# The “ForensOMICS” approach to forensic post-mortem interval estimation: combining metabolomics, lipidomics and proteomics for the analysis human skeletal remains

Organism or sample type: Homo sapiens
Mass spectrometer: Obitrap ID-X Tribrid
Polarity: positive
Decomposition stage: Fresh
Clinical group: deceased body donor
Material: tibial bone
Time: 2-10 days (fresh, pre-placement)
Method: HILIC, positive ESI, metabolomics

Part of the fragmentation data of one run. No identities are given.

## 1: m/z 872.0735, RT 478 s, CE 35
285.0458 ... 999
231.8774 ... 878
393.0515 ... 871
338.0490 ... 811
317.3912 ... 804
565.5645 ... 705
233.8738 ... 668
460.1441 ... 659
186.1265 ... 606
263.8940 ... 604
176.1501 ... 580
158.8338 ... 569
124.9527 ... 458
109.8415 ... 430

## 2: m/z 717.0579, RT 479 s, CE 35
287.0450 ... 999
289.0420 ... 490
285.0480 ... 490
179.0409 ... 400
181.0381 ... 248
342.0463 ... 237
340.0487 ... 208
177.0438 ... 171
283.0507 ... 109
338.0496 ... 104
373.3903 ... 68
140.8683 ... 63

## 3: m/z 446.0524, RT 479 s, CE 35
177.0421 ... 999
207.9113 ... 944
440.2974 ... 899
202.1371 ... 885
194.1364 ... 843
336.9281 ... 839
107.0165 ... 720

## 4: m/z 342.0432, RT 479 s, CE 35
67.0820 ... 999
217.0343 ... 979
209.9823 ... 914
89.0775 ... 896
182.1131 ... 889
249.0346 ... 862
75.0102 ... 809
72.0043 ... 779
75.9025 ... 776

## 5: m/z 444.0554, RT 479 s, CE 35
88.0631 ... 999
80.0763 ... 836
72.0292 ... 747
68.9661 ... 689
141.9245 ... 674

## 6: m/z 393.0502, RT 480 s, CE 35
140.1640 ... 999
357.8669 ... 928
74.0934 ... 855
67.9212 ... 852
232.7378 ... 801
214.0201 ... 746

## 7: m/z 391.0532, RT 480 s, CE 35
149.0230 ... 999
283.1821 ... 746
311.0075 ... 721
63.0574 ... 695

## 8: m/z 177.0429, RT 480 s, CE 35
153.9358 ... 999
94.8991 ... 665
72.0640 ... 663
163.0120 ... 645
50.9866 ... 589

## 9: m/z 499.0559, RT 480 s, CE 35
177.0426 ... 999
179.0395 ... 585
206.7769 ... 402
304.9369 ... 401
185.9041 ... 368
105.0691 ... 354
228.1551 ... 349
492.2223 ... 343
183.9280 ... 342
160.0682 ... 332
163.0903 ... 312

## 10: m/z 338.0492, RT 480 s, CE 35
173.4564 ... 999
173.4647 ... 896
75.6547 ... 622
92.4192 ... 572
105.4958 ... 567
75.0500 ... 557
270.9789 ... 528
83.8301 ... 508

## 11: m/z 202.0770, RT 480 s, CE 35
202.0767 ... 999
60.0189 ... 42
87.0957 ... 33
73.0615 ... 28
90.0693 ... 28

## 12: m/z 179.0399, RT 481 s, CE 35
136.0207 ... 999
56.9787 ... 530
56.9801 ... 492
93.1268 ... 492

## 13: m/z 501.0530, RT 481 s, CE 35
400.3951 ... 999
139.0046 ... 832
356.1102 ... 819
258.9256 ... 810

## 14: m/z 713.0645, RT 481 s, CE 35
179.0410 ... 999
285.0474 ... 762
177.0435 ... 740
89.0597 ... 538
340.0470 ... 536
338.0511 ... 529
283.0505 ... 412
287.0443 ... 400
285.3258 ... 334
133.0859 ... 333
137.8404 ... 332
264.2491 ... 314
81.1049 ... 293
175.9210 ... 288

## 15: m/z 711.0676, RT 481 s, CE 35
89.0598 ... 999
283.0496 ... 378
133.0860 ... 370
102.0676 ... 334
285.0466 ... 306
644.7491 ... 297
405.7481 ... 266
259.8116 ... 265
233.8219 ... 246
325.9059 ... 245
217.9827 ... 238
167.0171 ... 232
235.9119 ... 224

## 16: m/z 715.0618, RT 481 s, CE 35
285.0476 ... 999
287.0465 ... 621
497.2703 ... 619
603.9922 ... 614
247.2372 ... 519
586.2864 ... 515
562.9433 ... 507
478.0658 ... 496
275.0526 ... 478
541.8997 ... 463

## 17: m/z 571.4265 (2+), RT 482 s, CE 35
173.4590 ... 999
133.0852 ... 263
473.4232 ... 143
199.1241 ... 143
221.1381 ... 138
392.3260 ... 133
304.6530 ... 124
237.0410 ... 124
803.9312 ... 120
933.4183 ... 119
214.4288 ... 115
181.6125 ... 112
171.8442 ... 100
148.7888 ... 95

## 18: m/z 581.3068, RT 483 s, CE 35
339.2888 ... 999
155.0096 ... 981
89.0593 ... 768
274.1000 ... 659
552.0654 ... 619
75.9124 ... 580
532.2240 ... 543
133.0856 ... 505

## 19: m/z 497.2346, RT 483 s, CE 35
497.2348 ... 999
112.8951 ... 65
205.8253 ... 52
309.9588 ... 51
451.8943 ... 47
84.9899 ... 47
69.9938 ... 47
73.9302 ... 46
124.9069 ... 45
182.9329 ... 44

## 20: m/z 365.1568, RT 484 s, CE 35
365.1566 ... 999
112.8950 ... 121
206.1051 ... 67
62.0484 ... 55

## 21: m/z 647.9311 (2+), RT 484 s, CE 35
849.4456 ... 999
173.4584 ... 960
147.3536 ... 922
147.3632 ... 829
147.3729 ... 702
221.1381 ... 697
584.0020 ... 663
911.1937 ... 627
373.8806 ... 623
560.1231 ... 622
182.8007 ... 589
147.3449 ... 549
341.1674 ... 546
175.2483 ... 536

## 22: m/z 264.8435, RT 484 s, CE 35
112.8951 ... 999
59.9962 ... 97
59.9978 ... 87
233.8868 ... 79
83.0992 ... 77
256.0096 ... 73
117.0449 ... 69

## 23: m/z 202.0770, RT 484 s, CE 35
202.0768 ... 999
147.3586 ... 93
173.4633 ... 63
147.3493 ... 63
147.3773 ... 63
147.3671 ... 53
147.3398 ... 47
147.3318 ... 39
147.3848 ... 36
181.3912 ... 32
156.3549 ... 32
165.5025 ... 31
63.1080 ... 30
52.4906 ... 27

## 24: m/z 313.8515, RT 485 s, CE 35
203.0177 ... 999
202.7860 ... 859
172.7861 ... 856
107.0545 ... 798
268.8932 ... 785
173.0384 ... 764
166.8897 ... 728

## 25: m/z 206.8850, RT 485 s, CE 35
122.9239 ... 999
173.4591 ... 431
54.3517 ... 54
96.2060 ... 53
163.2991 ... 53
112.7277 ... 49
194.5938 ... 48
101.4639 ... 46
53.9266 ... 41

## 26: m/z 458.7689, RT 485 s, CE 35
122.9239 ... 999
206.8850 ... 515
290.8461 ... 85
122.1045 ... 20
143.0180 ... 20
140.9776 ... 19
156.0188 ... 19
108.9109 ... 18

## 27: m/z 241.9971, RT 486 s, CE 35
173.4617 ... 999
241.9965 ... 162
94.5081 ... 86
93.6988 ... 85
159.6573 ... 84
54.6449 ... 83
73.2667 ... 83
203.4715 ... 79
78.3735 ... 74
200.6512 ... 73
115.7842 ... 71
166.8528 ... 70

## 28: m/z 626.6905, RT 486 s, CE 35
122.9239 ... 999
290.8461 ... 887
206.8850 ... 814
374.8076 ... 44
598.0802 ... 22
225.0089 ... 20
238.2585 ... 19
244.3018 ... 19
102.8863 ... 18
176.9068 ... 18
445.8247 ... 18
277.1280 ... 18
287.1416 ... 18
160.0574 ... 16

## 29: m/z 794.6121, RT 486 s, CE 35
290.8459 ... 999
206.8849 ... 846
122.9239 ... 762
458.7680 ... 205
374.8076 ... 101
509.7203 ... 34
427.9612 ... 26
628.5024 ... 25
275.1426 ... 22
161.1894 ... 20
173.9500 ... 19
137.8965 ... 18

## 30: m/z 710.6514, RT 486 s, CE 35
122.9239 ... 999
290.8456 ... 862
206.8849 ... 836
374.8074 ... 60
458.7668 ... 57
454.2639 ... 26
363.2690 ... 23
258.2198 ... 22
626.6114 ... 22
89.0591 ... 22
208.0439 ... 22
127.9029 ... 21
301.3709 ... 20
594.9183 ... 20

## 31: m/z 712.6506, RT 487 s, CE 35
122.9248 ... 999
290.8483 ... 747
206.8866 ... 631
292.8468 ... 533
208.8847 ... 346
124.9230 ... 246
460.7718 ... 47
569.2566 ... 46
584.3564 ... 43
366.0704 ... 42
89.0598 ... 41
204.1680 ... 41
271.9026 ... 40

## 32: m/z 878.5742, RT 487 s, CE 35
290.8459 ... 999
206.8849 ... 810
122.9238 ... 803
458.7687 ... 417
374.8076 ... 105
542.7299 ... 67
372.0532 ... 38
763.6701 ... 38
451.1004 ... 36
360.3298 ... 34
235.1254 ... 34
538.3131 ... 33
563.8426 ... 33
221.0090 ... 32

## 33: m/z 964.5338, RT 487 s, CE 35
290.8462 ... 999
206.8850 ... 817
122.9238 ... 706
292.8443 ... 516
458.7687 ... 465
460.7678 ... 394
208.8831 ... 201
544.7272 ... 184
124.9219 ... 144
542.7307 ... 139
374.8080 ... 113
376.8062 ... 91
189.0407 ... 73
794.8364 ... 71

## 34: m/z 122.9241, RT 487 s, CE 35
94.9290 ... 999
107.0116 ... 646
61.8025 ... 620
66.3931 ... 611
114.1273 ... 555
71.5025 ... 531

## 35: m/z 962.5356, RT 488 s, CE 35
290.8461 ... 999
206.8850 ... 822
122.9238 ... 751
458.7689 ... 531
542.7293 ... 275
374.8077 ... 97
375.3095 ... 58
551.6292 ... 56
305.3550 ... 51
869.2195 ... 50
142.1723 ... 43
130.9561 ... 38
141.9035 ... 37
136.9200 ... 36

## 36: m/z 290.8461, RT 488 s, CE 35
122.9239 ... 999
206.8851 ... 26
173.4619 ... 21

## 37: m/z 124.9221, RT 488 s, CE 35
86.9835 ... 999
107.0602 ... 811
104.0464 ... 787

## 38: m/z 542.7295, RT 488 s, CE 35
122.9239 ... 999
206.8850 ... 653
290.8461 ... 364

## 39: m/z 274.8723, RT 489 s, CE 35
122.9239 ... 999
173.4601 ... 179
147.3579 ... 150
147.3769 ... 90
147.3470 ... 86
147.3393 ... 84
147.3683 ... 78
116.8398 ... 75
129.9762 ... 68
94.4932 ... 67
98.6588 ... 65

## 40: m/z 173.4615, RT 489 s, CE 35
158.5216 ... 999
143.2124 ... 984
144.4354 ... 917
118.2941 ... 887
52.5475 ... 881
67.0972 ... 880
142.6028 ... 832
91.2270 ... 818
55.3137 ... 813
101.2136 ... 801
103.9489 ... 765

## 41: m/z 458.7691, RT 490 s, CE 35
122.9238 ... 999
206.8849 ... 463
290.8457 ... 56
254.9550 ... 14
69.0076 ... 14
270.2426 ... 14
283.0363 ... 13

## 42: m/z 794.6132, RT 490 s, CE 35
290.8461 ... 999
206.8850 ... 850
122.9238 ... 738
458.7686 ... 209
374.8099 ... 73
649.0673 ... 40
244.2869 ... 39
528.0317 ... 38
221.0517 ... 37
268.1301 ... 37
250.8911 ... 37
355.7717 ... 37
204.8087 ... 35
177.0793 ... 34

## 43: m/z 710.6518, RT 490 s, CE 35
290.8482 ... 999
122.9248 ... 869
206.8865 ... 757
374.8108 ... 59
458.7692 ... 39
654.9274 ... 39
108.9968 ... 39
89.0597 ... 38
421.9087 ... 35
161.0647 ... 32
91.8939 ... 32

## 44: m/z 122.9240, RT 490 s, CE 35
85.0443 ... 999
100.0708 ... 860
74.0804 ... 833
81.9298 ... 829

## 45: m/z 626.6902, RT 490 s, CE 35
122.9239 ... 999
290.8460 ... 799
206.8849 ... 733
89.0591 ... 59
357.1682 ... 45
374.8081 ... 42
83.9109 ... 41
198.9281 ... 37
447.4630 ... 37
133.0849 ... 37
405.7774 ... 36
139.8436 ... 35
264.7271 ... 34
137.8775 ... 30

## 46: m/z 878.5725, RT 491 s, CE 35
290.8460 ... 999
206.8850 ... 612
122.9239 ... 571
458.7689 ... 328
374.8060 ... 149
542.7292 ... 106
322.8218 ... 75
525.4152 ... 75
674.3336 ... 73
395.9604 ... 72
411.0293 ... 70
478.3588 ... 69
119.0352 ... 51
142.9134 ... 47

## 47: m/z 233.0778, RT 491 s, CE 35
113.0882 ... 999
190.8759 ... 897
202.8447 ... 848
103.9046 ... 794

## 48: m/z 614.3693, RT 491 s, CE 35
614.3679 ... 999
276.8704 ... 217
493.2486 ... 180
497.9534 ... 171
433.9211 ... 167
122.9237 ... 164
523.2031 ... 163
608.9081 ... 159
539.7176 ... 152
385.6964 ... 145

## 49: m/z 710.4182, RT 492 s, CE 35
710.4250 ... 999
122.9247 ... 934
290.8483 ... 793
206.8867 ... 743
89.0597 ... 192
664.1341 ... 133
472.8621 ... 113
154.1038 ... 110
463.4077 ... 107
585.5266 ... 105
275.0197 ... 104
382.2267 ... 103
579.3708 ... 102
161.1873 ... 95

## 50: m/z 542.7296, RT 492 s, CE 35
122.9239 ... 999
206.8851 ... 710
290.8463 ... 413
281.8973 ... 45
473.8962 ... 42
96.0887 ... 41
88.0468 ... 40

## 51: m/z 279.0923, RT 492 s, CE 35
220.0590 ... 999
112.8950 ... 420
219.0552 ... 354
60.0027 ... 301
62.0374 ... 280
76.0615 ... 272
172.8636 ... 272

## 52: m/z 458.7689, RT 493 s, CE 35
122.9242 ... 999
367.8398 ... 598
320.9474 ... 557
165.0895 ... 554
148.8802 ... 546
128.0697 ... 513
127.0537 ... 498
163.0936 ... 471

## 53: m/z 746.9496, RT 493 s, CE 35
746.9488 ... 999
133.0852 ... 238
89.0592 ... 179
204.0894 ... 136
655.1533 ... 125
383.2563 ... 117
181.2213 ... 116
366.0396 ... 111
162.8891 ... 107
97.9609 ... 90
120.9072 ... 78

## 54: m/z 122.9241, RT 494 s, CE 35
51.4986 ... 999
109.4290 ... 916
58.6196 ... 867
111.0990 ... 865
57.9818 ... 851
67.6034 ... 847
82.7407 ... 813
82.7622 ... 776
59.9866 ... 769
56.5896 ... 729

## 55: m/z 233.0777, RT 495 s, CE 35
113.9507 ... 999
153.1801 ... 978
139.8313 ... 894
67.0403 ... 852

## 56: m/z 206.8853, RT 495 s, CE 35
173.4595 ... 999
122.2446 ... 354
79.9647 ... 299
102.4524 ... 273
124.7658 ... 269
63.4743 ... 263
81.1309 ... 260
86.5129 ... 259
82.1871 ... 259
66.2985 ... 255
162.4295 ... 255
128.1047 ... 252
89.5469 ... 251
83.6594 ... 247

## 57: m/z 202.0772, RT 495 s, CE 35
202.0767 ... 999
113.9012 ... 34
64.0184 ... 34
55.9744 ... 30
112.9659 ... 28

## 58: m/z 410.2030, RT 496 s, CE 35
115.0860 ... 999
70.0647 ... 952
126.0544 ... 946
239.1016 ... 864
98.0596 ... 592
351.9850 ... 466
245.7928 ... 375
360.9789 ... 371

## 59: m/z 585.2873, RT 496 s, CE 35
585.2857 ... 999
384.1872 ... 97
426.3817 ... 85
397.8919 ... 85
257.8259 ... 82
432.2553 ... 80
89.9165 ... 77
75.9171 ... 76
114.8770 ... 74
119.8390 ... 73

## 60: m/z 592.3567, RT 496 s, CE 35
89.0591 ... 999
351.1487 ... 370
277.2429 ... 346
350.7368 ... 344
342.7750 ... 330
87.0436 ... 315
440.8926 ... 299
412.0550 ... 295
225.1753 ... 291
139.1261 ... 291
82.9480 ... 285
276.8711 ... 276

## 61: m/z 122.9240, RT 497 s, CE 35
121.0636 ... 999
50.1209 ... 989
64.1373 ... 931
81.4005 ... 931
66.5490 ... 919
50.6024 ... 899

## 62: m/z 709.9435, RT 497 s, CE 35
89.0598 ... 999
133.0862 ... 521
552.3358 ... 378
664.4575 ... 342
407.9713 ... 287
512.0677 ... 273
192.8790 ... 260

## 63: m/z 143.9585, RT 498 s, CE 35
84.0803 ... 999
58.0648 ... 616
98.0960 ... 511
116.9714 ... 311
56.9914 ... 290
57.9344 ... 288
117.9788 ... 281
105.0743 ... 279
57.0496 ... 264
57.0663 ... 263

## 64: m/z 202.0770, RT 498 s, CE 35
202.0768 ... 999
70.0646 ... 37
127.0097 ... 32
195.1138 ... 30

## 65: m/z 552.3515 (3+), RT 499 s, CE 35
173.4585 ... 999
594.9602 ... 136
535.4572 ... 129
397.5140 ... 119
428.5037 ... 118
313.9165 ... 114
273.0474 ... 107
327.7289 ... 106
239.3739 ... 105
272.0721 ... 101
167.4466 ... 100
138.0501 ... 88

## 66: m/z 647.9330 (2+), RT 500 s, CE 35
147.3635 ... 999
147.3531 ... 843
173.4635 ... 763
147.3736 ... 626
1011.2439 ... 609
631.1445 ... 607
270.6587 ... 596
173.4563 ... 563
385.0585 ... 556
141.0770 ... 550
147.3442 ... 546
230.3672 ... 514
147.3356 ... 510
147.3833 ... 442

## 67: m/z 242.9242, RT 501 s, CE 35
184.1148 ... 999
125.1485 ... 633
59.0596 ... 609
220.8244 ... 599
82.0861 ... 521

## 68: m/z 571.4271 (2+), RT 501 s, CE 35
173.4596 ... 999
133.0852 ... 516
1100.8032 ... 269
254.5644 ... 251
720.0090 ... 243
628.5972 ... 238
583.6298 ... 232
294.9319 ... 222
260.6450 ... 218
296.0662 ... 218
274.9219 ... 214
231.3952 ... 210
155.3288 ... 200
145.2190 ... 199

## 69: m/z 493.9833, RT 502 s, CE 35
89.0593 ... 999
452.3394 ... 503
239.0442 ... 490
129.0773 ... 468
436.8111 ... 456
98.9233 ... 428

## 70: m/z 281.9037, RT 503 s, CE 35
90.9761 ... 999
168.0328 ... 678
109.0642 ... 522
114.8898 ... 522

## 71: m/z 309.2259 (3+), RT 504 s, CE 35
173.4595 ... 999
257.8758 ... 846
574.2078 ... 612
280.8917 ... 570
504.1016 ... 524
467.9113 ... 485
427.8657 ... 472
482.2588 ... 470
361.7604 ... 463
321.5058 ... 450
160.1325 ... 446
232.1420 ... 436
238.0647 ... 432
227.8062 ... 414

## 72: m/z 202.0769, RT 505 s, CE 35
202.0768 ... 999
144.1012 ... 37
159.0748 ... 33
56.9307 ... 33
130.9362 ... 32
92.8608 ... 31

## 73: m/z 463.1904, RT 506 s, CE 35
463.1898 ... 999
399.0109 ... 72
72.0293 ... 63
288.1499 ... 57

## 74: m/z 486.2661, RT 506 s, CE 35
367.1612 ... 999
70.0647 ... 894
296.1224 ... 686
88.8767 ... 484
371.0944 ... 430
442.8067 ... 418
140.9905 ... 401
313.0985 ... 399
185.8702 ... 398
469.2795 ... 386
121.0738 ... 360
391.2693 ... 353
180.8134 ... 337

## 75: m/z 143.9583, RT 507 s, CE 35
84.0802 ... 999
58.0649 ... 916
116.9713 ... 413
120.8384 ... 388
96.0291 ... 365
126.0275 ... 353

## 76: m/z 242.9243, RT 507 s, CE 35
176.9650 ... 999
123.0302 ... 930
161.1106 ... 908
91.9971 ... 899
71.9942 ... 881
62.9146 ... 838

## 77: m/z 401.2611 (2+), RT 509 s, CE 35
173.4594 ... 999
419.9168 ... 425
409.8026 ... 414
277.8974 ... 351
326.8380 ... 350
585.5349 ... 349
150.1557 ... 344
206.7708 ... 330
257.1099 ... 313
126.5310 ... 269
133.3034 ... 259
89.0592 ... 257
117.8538 ... 257
128.7636 ... 255

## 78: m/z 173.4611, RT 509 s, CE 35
58.4722 ... 999
72.3186 ... 959
120.9985 ... 937
108.2107 ... 930
67.8928 ... 915
110.2943 ... 909
98.5105 ... 900
89.2838 ... 892
132.5217 ... 886
136.7788 ... 883
52.7559 ... 876
93.9743 ... 863
57.2647 ... 824

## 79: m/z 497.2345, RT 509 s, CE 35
497.2340 ... 999
250.2193 ... 306
274.8115 ... 297
233.2257 ... 292
70.0648 ... 279
312.9753 ... 276
223.2306 ... 265
111.8540 ... 254

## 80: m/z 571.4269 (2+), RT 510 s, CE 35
147.3615 ... 999
173.4636 ... 773
147.3424 ... 684
133.0851 ... 667
147.3514 ... 636
177.1109 ... 617
725.3082 ... 564
784.2142 ... 544
147.3694 ... 528
576.2911 ... 496
147.3803 ... 495
455.6398 ... 462
164.9205 ... 401
173.4568 ... 400

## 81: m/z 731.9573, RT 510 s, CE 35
89.0598 ... 999
133.0862 ... 573
177.1118 ... 371
342.8939 ... 353
474.4179 ... 319
707.6013 ... 319
202.0705 ... 318
185.1862 ... 316
281.7546 ... 310
122.9293 ... 306

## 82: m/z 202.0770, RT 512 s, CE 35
202.0768 ... 999
130.9659 ... 60
81.0775 ... 37
65.0675 ... 36
63.9780 ... 30
171.7939 ... 28
174.8835 ... 26

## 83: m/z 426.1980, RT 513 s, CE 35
254.1128 ... 999
70.0648 ... 913
183.0758 ... 803
226.1174 ... 765
126.9338 ... 535
91.0524 ... 505

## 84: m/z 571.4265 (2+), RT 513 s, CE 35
173.4637 ... 999
173.4564 ... 710
778.8442 ... 639
177.1117 ... 599
209.3470 ... 569
418.1746 ... 487
237.8164 ... 457
209.8822 ... 436
190.3654 ... 434
117.1937 ... 352
132.1238 ... 344
123.4716 ... 340
126.2503 ... 330
114.4814 ... 302

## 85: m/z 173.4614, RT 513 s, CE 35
84.9746 ... 999
69.0934 ... 953
103.1288 ... 934
84.9046 ... 929

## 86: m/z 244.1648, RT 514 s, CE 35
131.0811 ... 999
86.0595 ... 971
173.0059 ... 542
66.0243 ... 472
221.9313 ... 460
59.8893 ... 394

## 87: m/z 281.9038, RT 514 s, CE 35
90.9762 ... 999
166.8468 ... 357
136.1575 ... 355
248.2094 ... 347
77.9860 ... 336
158.0523 ... 330

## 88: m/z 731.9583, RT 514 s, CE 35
89.0598 ... 999
133.0861 ... 531
155.0673 ... 390
624.4845 ... 373
177.1124 ... 369
284.0716 ... 333
85.0731 ... 330
487.0759 ... 323
427.0307 ... 315
97.9842 ... 310

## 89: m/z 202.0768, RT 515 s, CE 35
202.0767 ... 999
174.0657 ... 32
84.0801 ... 31
75.0749 ... 31
85.0640 ... 31
85.0910 ... 30

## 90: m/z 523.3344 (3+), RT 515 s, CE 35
173.4587 ... 999
173.4680 ... 261
898.4025 ... 202
1273.6708 ... 192
628.4011 ... 187
133.0849 ... 181
551.4466 ... 181
447.2646 ... 166
248.1448 ... 163
167.1303 ... 163
538.4006 ... 159
483.6378 ... 156
273.6734 ... 152
240.6954 ... 147

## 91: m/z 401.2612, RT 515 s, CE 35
89.0593 ... 999
238.0775 ... 798
68.8951 ... 735
63.0727 ... 664
70.0174 ... 638
